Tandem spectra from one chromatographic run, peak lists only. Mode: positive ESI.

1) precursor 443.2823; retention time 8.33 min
m/z	Intensität
105.072	5
107.087	5
115.055	5
121.105	5
151.149	5
157.101	6
163.070	5
163.146	6
164.151	6
175.146	6
189.157	5
206.127	5
211.144	6
212.084	5
213.166	5
217.160	5
243.217	5
301.280	5
307.319	5
311.239	5
381.847	5
384.474	5
397.353	5
399.313	5
405.276	5
407.376	5
409.346	5
422.986	5
423.272	5
424.373	7
427.118	5
427.348	9
428.370	5
429.365	5
440.363	31
441.335	100

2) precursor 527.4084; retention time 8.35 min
m/z	Intensität
102.067	6
117.093	7
133.085	28
134.089	9
139.142	8
142.092	7
177.112	11
210.117	7
243.164	7
258.230	6
293.347	9
320.174	7
333.768	7
365.094	7
375.744	8
385.745	7
392.741	7
393.247	10
395.729	10
448.359	7
463.256	7
474.856	7
497.384	7
518.888	100
519.392	55
519.536	11
519.896	23
521.363	29
521.868	12
522.367	10
524.361	11
524.421	8
524.496	9
524.862	41
525.288	12
525.366	7

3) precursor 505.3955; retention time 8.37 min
m/z	Intensität
102.067	14
115.111	8
133.087	17
135.118	8
144.076	8
177.115	8
222.145	8
243.151	9
287.178	8
289.176	10
296.187	9
297.309	8
298.157	8
317.697	9
335.893	10
341.337	12
362.226	15
372.237	12
373.212	15
377.210	12
387.666	8
484.401	8
488.359	16
489.361	8
496.700	8
496.875	100
497.375	68
497.539	8
497.882	18
498.376	13
499.351	40
499.577	10
499.850	28
500.360	15

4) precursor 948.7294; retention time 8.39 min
m/z	Intensität
89.065	7
133.085	6
163.110	8
227.206	6
261.136	6
337.111	6
341.333	15
370.168	6
371.236	8
470.291	6
575.881	8
897.683	6
931.687	16
945.741	4
946.386	7
948.719	100

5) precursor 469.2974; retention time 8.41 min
m/z	Intensität
107.961	6
118.095	6
134.085	6
171.067	4
173.081	5
197.135	7
227.179	5
283.272	5
296.208	6
315.181	3
387.244	5
390.317	5
398.249	5
413.277	5
466.320	8
466.373	6
466.815	9
467.339	8
469.291	100

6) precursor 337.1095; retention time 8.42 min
m/z	Intensität
100.077	41
107.017	50
107.081	46
107.968	41
109.101	43
110.102	41
121.103	59
139.144	48
142.123	50
153.165	50
155.145	52
159.984	48
193.116	43
198.183	43
203.112	46
207.216	43
209.175	59
213.227	48
231.107	48
234.837	50
250.225	50
262.178	43
282.283	48
284.972	54
286.811	48
298.130	46
302.278	54
303.301	100
304.302	89
309.344	43
312.359	46
319.278	48
320.209	43
321.310	96
323.674	70
335.178	46

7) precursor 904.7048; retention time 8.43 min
m/z	Intensität
108.096	74
131.065	74
133.088	64
199.068	61
200.868	71
205.126	100
239.159	64
251.157	64
265.162	68
291.178	68
313.728	68
315.265	68
327.185	74
359.036	64
365.122	64
365.154	64
440.311	64
455.232	100
457.294	48
509.317	68
560.524	61
695.764	74
728.437	64
843.340	61
887.678	68
888.655	71
901.650	55
902.648	52
902.819	68

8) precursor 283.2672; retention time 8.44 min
m/z	Intensität
95.085	14
97.066	24
101.057	7
104.080	9
107.085	8
109.103	19
111.083	8
111.122	11
112.909	8
115.075	9
121.101	16
123.117	13
125.138	8
126.132	7
135.118	25
137.126	9
141.123	6
149.135	15
153.128	12
153.167	8
157.160	7
163.143	16
171.134	9
177.166	7
178.166	7
181.158	17
194.203	8
195.172	8
199.171	7
219.211	100
220.213	28
221.221	7
237.220	44
238.217	8
243.877	7
283.264	29

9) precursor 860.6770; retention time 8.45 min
m/z	Intensität
133.085	6
134.087	6
269.246	6
309.190	7
322.919	6
339.188	8
341.341	8
353.213	5
369.201	7
378.373	6
413.745	8
433.241	6
469.286	39
470.296	9
491.362	6
520.366	4
553.106	7
691.527	7
799.519	7
843.628	12
843.699	8
844.625	11
845.655	6
857.590	5
858.595	9
860.667	100

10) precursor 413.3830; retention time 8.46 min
m/z	Intensität
91.055	10
104.066	8
105.070	14
107.085	14
111.113	13
123.118	14
129.072	8
137.132	16
142.087	9
143.082	16
145.097	11
147.118	11
157.102	14
159.116	46
161.129	13
163.067	8
163.143	13
177.125	22
179.139	8
185.140	11
191.151	8
199.147	19
201.163	9
213.162	18
214.169	8
215.177	13
217.150	8
231.172	11
235.251	8
247.242	11
273.228	9
287.279	8
301.141	36
395.367	100
396.369	25
411.364	44

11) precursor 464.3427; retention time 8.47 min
m/z	Intensität
95.084	5
99.045	7
105.035	20
119.091	7
121.104	5
121.843	6
135.117	6
147.123	6
148.838	5
149.061	82
150.059	11
153.167	5
164.082	5
193.085	8
210.807	5
211.098	4
211.228	5
219.208	5
237.221	6
240.964	6
256.816	5
267.235	15
281.247	100
282.249	23
283.252	7
350.207	5
419.365	10
421.363	7
448.392	6

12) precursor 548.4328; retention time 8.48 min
m/z	Intensität
115.113	12
117.090	8
173.154	25
174.156	9
212.177	5
214.161	9
231.194	11
232.201	8
233.175	8
241.200	7
243.178	7
251.185	7
269.720	12
270.215	7
272.696	10
289.236	7
299.242	6
301.218	6
327.757	10
328.265	10
330.232	6
336.761	6
489.073	5
539.913	100
540.417	48
540.477	6
540.925	23
542.387	25
542.893	18
543.394	8
548.425	98

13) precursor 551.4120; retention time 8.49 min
m/z	Intensität
115.112	23
117.090	8
173.153	24
174.158	16
175.134	7
176.148	7
232.190	6
243.173	11
261.710	6
269.729	9
272.198	7
289.234	8
295.230	8
299.743	9
328.267	10
347.279	7
371.234	7
405.311	7
487.317	7
539.912	38
540.411	35
540.909	18
542.388	34
542.889	29
543.396	9
548.428	29
548.928	80
549.429	29
551.406	100

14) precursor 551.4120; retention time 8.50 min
m/z	Intensität
115.113	12
173.155	35
174.154	12
175.158	10
233.172	22
243.176	11
269.721	12
272.196	11
289.236	8
298.740	22
299.237	11
327.754	10
328.258	10
330.740	9
388.794	8
535.474	7
539.911	66
540.412	57
540.911	32
542.393	35
542.893	27
543.391	18
548.423	87
548.928	100
549.425	48

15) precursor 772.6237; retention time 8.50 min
m/z	Intensität
107.087	20
113.066	29
135.116	24
137.130	23
145.120	20
171.080	24
175.125	21
214.160	20
281.258	23
299.051	21
309.201	26
310.191	26
310.261	22
336.071	21
337.106	100
338.108	39
353.329	22
364.182	24
364.858	23
365.139	53
397.238	23
413.374	21
431.337	21
445.173	23
457.292	48
458.309	52
459.297	25
659.468	25
687.085	21
705.380	25
713.539	23
714.896	24
755.588	37
756.587	29
762.997	22
770.664	22

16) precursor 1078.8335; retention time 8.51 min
m/z	Intensität
173.153	15
175.138	8
231.196	12
299.998	8
346.851	9
373.266	8
407.288	9
421.197	9
734.557	8
735.436	8
1061.783	7
1063.828	9
1074.895	7
1077.139	5
1078.822	100

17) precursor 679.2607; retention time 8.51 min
m/z	Intensität
283.972	4
337.103	51
338.108	11
339.120	6
365.136	100
366.136	15
368.136	5
425.394	5
677.478	4

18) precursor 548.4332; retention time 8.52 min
m/z	Intensität
115.112	13
117.091	8
173.153	35
174.154	5
175.135	5
185.135	5
214.157	7
231.196	16
233.172	11
243.177	6
269.718	11
270.223	7
270.722	6
271.209	4
272.194	8
291.210	5
295.221	6
298.738	9
299.242	6
327.760	10
347.284	4
356.778	5
388.273	5
405.320	7
414.824	5
415.316	5
539.495	4
539.912	59
540.416	48
540.915	22
541.418	7
542.389	24
542.892	19
543.389	4
548.426	100

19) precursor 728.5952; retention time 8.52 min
m/z	Intensität
133.087	6
139.046	6
145.037	6
177.109	6
221.143	5
225.032	7
247.130	5
269.182	6
336.877	6
337.106	12
341.348	4
355.912	6
365.136	5
379.229	6
385.387	7
386.359	6
398.249	6
415.276	5
452.169	8
459.291	5
494.797	6
499.377	5
507.882	6
592.359	6
592.722	5
623.508	5
640.348	6
711.561	29
712.555	7
712.639	5
713.581	9
728.586	100

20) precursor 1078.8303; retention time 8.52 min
m/z	Intensität
99.086	7
108.112	5
115.110	4
173.155	6
205.041	5
228.121	5
231.201	4
250.203	5
289.252	7
331.208	5
395.196	5
446.735	5
802.463	5
910.441	5
981.667	5
1061.800	6
1062.806	4
1077.100	5
1078.816	100

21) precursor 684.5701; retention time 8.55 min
m/z	Intensität
116.032	13
131.086	13
133.088	15
148.070	14
151.147	14
177.116	13
183.207	16
219.209	15
221.136	22
223.142	14
249.125	15
265.167	25
286.198	17
302.071	15
321.239	13
337.097	18
340.123	13
341.345	20
342.334	25
344.035	13
357.275	15
365.131	24
366.142	44
367.149	25
375.212	15
429.390	15
469.093	13
473.345	13
509.277	15
533.704	13
617.426	14
637.825	15
642.211	14
667.530	100
668.533	31
678.139	14

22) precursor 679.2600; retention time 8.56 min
m/z	Intensität
227.062	4
301.211	4
311.222	4
337.104	81
365.135	100
366.139	17

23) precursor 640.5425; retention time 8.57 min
m/z	Intensität
101.043	7
133.086	12
157.125	7
161.118	6
163.110	6
175.101	7
175.135	6
177.115	6
192.947	6
221.140	10
233.173	6
249.160	5
265.161	5
266.845	5
276.232	5
295.114	6
336.837	6
337.104	5
341.348	10
365.145	11
367.333	5
383.336	5
386.364	5
393.233	7
439.861	6
461.275	5
521.015	7
535.446	6
553.373	5
593.463	5
623.507	55
624.508	13
632.448	6
636.966	5
637.548	5
640.536	100

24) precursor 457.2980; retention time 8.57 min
m/z	Intensität
116.084	5
141.109	5
143.070	4
184.888	3
207.176	4
256.075	5
320.936	4
415.268	4
440.365	4
454.900	4
455.188	13
455.250	4
455.350	4
457.292	100

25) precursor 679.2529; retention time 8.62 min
m/z	Intensität
269.718	4
337.103	51
338.107	6
344.231	4
365.136	100
366.140	25
367.144	7
443.831	4

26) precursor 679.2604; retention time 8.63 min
m/z	Intensität
281.251	4
336.057	4
337.105	49
338.108	6
365.135	100
366.138	26

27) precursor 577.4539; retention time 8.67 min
m/z	Intensität
115.112	35
117.090	34
173.152	41
174.154	18
214.152	23
231.193	36
233.173	17
243.180	21
250.215	12
269.723	13
270.221	11
272.185	13
291.216	13
298.743	31
301.215	11
313.201	19
329.264	12
337.103	18
356.779	12
357.294	16
361.728	15
365.131	13
532.409	12
541.431	12
568.933	100
569.433	85
569.937	32
571.407	46
571.906	31
572.400	18
573.412	12
574.390	13
574.488	12
575.413	13

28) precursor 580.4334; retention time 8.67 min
m/z	Intensität
115.111	13
117.095	7
173.153	11
174.154	11
214.151	7
228.262	8
231.196	12
233.176	15
269.720	8
270.228	7
272.206	7
298.746	8
301.213	7
337.114	11
485.344	7
536.586	10
568.929	39
569.432	45
569.933	9
570.639	7
571.412	21
571.915	24
573.917	7
577.447	72
577.948	100
578.448	37
578.563	7
580.426	66

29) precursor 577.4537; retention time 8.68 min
m/z	Intensität
115.111	30
117.090	20
173.154	34
175.136	8
176.139	7
231.196	15
233.176	16
241.199	7
261.105	9
269.716	18
272.194	8
289.238	7
291.219	6
298.747	8
327.760	7
337.103	11
338.107	8
347.274	13
356.778	10
365.136	7
365.301	6
405.313	6
407.305	8
536.580	6
568.933	100
569.435	68
569.933	44
570.442	12
571.408	35
571.915	7
572.423	8

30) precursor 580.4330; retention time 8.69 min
m/z	Intensität
115.112	10
117.089	12
173.154	14
174.154	5
175.136	6
212.203	4
231.194	5
233.173	6
241.197	6
249.204	6
272.194	7
289.239	6
291.215	5
298.734	6
301.215	6
301.722	7
309.234	5
347.275	8
405.314	5
429.276	5
568.931	28
569.436	41
569.930	17
571.410	31
571.920	18
572.407	6
577.446	52
577.950	71
578.451	40
580.425	100

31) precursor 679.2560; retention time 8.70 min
m/z	Intensität
141.119	5
243.097	4
320.733	4
337.104	78
338.109	10
339.107	6
365.135	100
366.141	18
367.142	6
439.302	4
677.484	4

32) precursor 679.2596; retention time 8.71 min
m/z	Intensität
108.088	4
167.099	4
337.105	60
337.195	4
338.105	8
339.118	5
365.134	100
366.138	36
367.144	5
376.812	4
677.135	5

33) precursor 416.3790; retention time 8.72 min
m/z	Intensität
111.078	5
145.121	12
163.134	8
219.209	8
237.220	10
281.247	100
282.254	17
399.345	9
400.360	5

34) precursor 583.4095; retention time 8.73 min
m/z	Intensität
173.152	8
231.195	9
233.169	8
243.177	20
244.176	5
263.152	6
272.195	7
272.701	10
330.756	5
369.260	9
371.239	6
389.779	5
571.409	12
571.915	13
572.416	12
573.417	9
574.160	5
574.369	6
579.925	65
580.427	100
580.927	54
581.428	22
583.403	54

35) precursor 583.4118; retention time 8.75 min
m/z	Intensität
106.092	5
115.108	14
173.150	11
214.161	5
243.177	14
272.198	9
301.218	6
301.715	6
359.289	5
412.905	6
476.851	7
503.339	6
505.338	7
507.192	8
571.405	18
571.909	20
572.410	15
572.902	5
579.922	67
580.424	100
580.926	60
581.427	28
581.898	7
583.404	30

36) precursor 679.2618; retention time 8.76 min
m/z	Intensität
337.104	45
338.106	15
339.096	4
365.136	100
366.139	21
367.141	7

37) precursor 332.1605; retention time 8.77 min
m/z	Intensität
105.034	30
106.039	5
149.060	100
150.064	17
159.964	6
241.156	4
270.891	4
295.192	4

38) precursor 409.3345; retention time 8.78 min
m/z	Intensität
105.066	71
107.966	89
111.116	71
117.054	82
133.092	100
139.917	75
141.084	75
173.005	68
177.112	89
195.120	96
211.156	71
217.135	68
221.168	68
223.118	75
233.027	75
242.990	96
265.061	89
276.166	82
326.021	75
366.159	68
370.337	71
388.285	82
394.263	79
407.320	64
407.370	68

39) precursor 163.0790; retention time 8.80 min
m/z	Intensität
105.033	100
106.039	6
131.962	7
135.114	5
152.130	7
153.810	7

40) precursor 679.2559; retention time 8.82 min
m/z	Intensität
233.073	7
337.049	4
337.104	33
338.109	17
339.111	4
365.135	100
366.140	29
367.146	7
424.177	4
663.441	5
675.594	4

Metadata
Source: Homo sapiens
Mass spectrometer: maXis
Material: skin swab
Project: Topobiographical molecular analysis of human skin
